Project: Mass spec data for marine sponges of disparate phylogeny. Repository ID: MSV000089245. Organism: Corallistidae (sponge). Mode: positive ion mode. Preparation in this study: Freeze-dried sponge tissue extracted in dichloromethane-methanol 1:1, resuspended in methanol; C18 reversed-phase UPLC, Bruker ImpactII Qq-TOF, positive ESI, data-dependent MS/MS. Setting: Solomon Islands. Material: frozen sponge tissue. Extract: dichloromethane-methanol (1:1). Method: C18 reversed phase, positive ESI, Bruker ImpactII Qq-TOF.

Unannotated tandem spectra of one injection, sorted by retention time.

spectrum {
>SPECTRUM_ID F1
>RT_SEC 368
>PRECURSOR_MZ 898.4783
mz	Rel. Int.
190.0850	4
255.1447	3
269.1603	11
409.2109	2
584.3182	2
849.4247	3
866.4515	23
867.4537	12
868.4561	3
898.4761	100
}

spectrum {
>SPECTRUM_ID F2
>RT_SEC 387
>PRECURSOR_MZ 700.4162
mz	Rel. Int.
86.0963	4
175.1190	18
201.0979	100
202.1007	9
283.0968	4
301.0934	7
446.1600	4
697.3308	19
698.3343	8
700.4183	41
}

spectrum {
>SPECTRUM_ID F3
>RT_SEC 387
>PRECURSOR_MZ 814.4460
mz	Rel. Int.
190.0858	7
256.0966	10
269.1612	7
284.0927	10
355.1296	5
782.4219	25
783.4233	11
799.3533	7
814.4471	100
}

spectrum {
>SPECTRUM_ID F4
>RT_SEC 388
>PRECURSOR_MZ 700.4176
mz	Rel. Int.
175.1188	19
179.0456	5
201.0980	100
202.1004	8
276.0982	5
301.0935	14
318.1203	6
697.3304	34
698.3344	16
700.4177	45
}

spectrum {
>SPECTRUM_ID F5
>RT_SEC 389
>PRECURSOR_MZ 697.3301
mz	Rel. Int.
95.0606	6
175.1188	18
179.0448	8
201.0981	100
276.0977	10
301.0934	29
318.1204	12
400.1625	7
534.2689	7
697.3308	75
}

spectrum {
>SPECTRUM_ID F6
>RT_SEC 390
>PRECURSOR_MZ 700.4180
mz	Rel. Int.
175.1190	17
179.0454	4
201.0982	100
202.1012	8
276.0982	5
301.0938	12
318.1198	5
697.3310	29
698.3346	16
700.4175	39
}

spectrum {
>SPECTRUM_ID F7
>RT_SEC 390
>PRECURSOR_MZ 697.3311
mz	Rel. Int.
95.0604	8
175.1188	18
179.0448	8
201.0980	100
276.0979	10
301.0936	31
318.1197	11
400.1624	6
534.2678	7
697.3313	69
}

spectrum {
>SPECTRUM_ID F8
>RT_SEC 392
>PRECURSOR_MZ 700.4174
mz	Rel. Int.
175.1187	18
179.0448	4
201.0980	100
202.1010	7
276.0984	3
301.0936	10
318.1194	4
697.3317	22
698.3347	10
700.4185	41
}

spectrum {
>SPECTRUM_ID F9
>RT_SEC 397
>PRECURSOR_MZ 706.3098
mz	Rel. Int.
158.1174	10
453.2140	7
458.2264	7
499.2202	6
598.3068	8
600.2698	6
603.3007	12
605.2617	10
704.3483	100
706.3098	91
}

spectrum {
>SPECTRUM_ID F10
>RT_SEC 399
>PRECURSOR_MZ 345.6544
mz	Rel. Int.
192.0833	4
201.0885	4
293.1359	4
345.6548	100
}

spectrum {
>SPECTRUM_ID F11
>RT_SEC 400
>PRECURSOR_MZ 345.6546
mz	Rel. Int.
74.0600	4
183.0438	3
192.0846	4
201.0890	5
345.6546	100
}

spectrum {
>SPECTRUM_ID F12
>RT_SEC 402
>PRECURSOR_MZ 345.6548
mz	Rel. Int.
74.0601	3
192.0826	4
201.0900	3
293.1353	4
345.6549	100
}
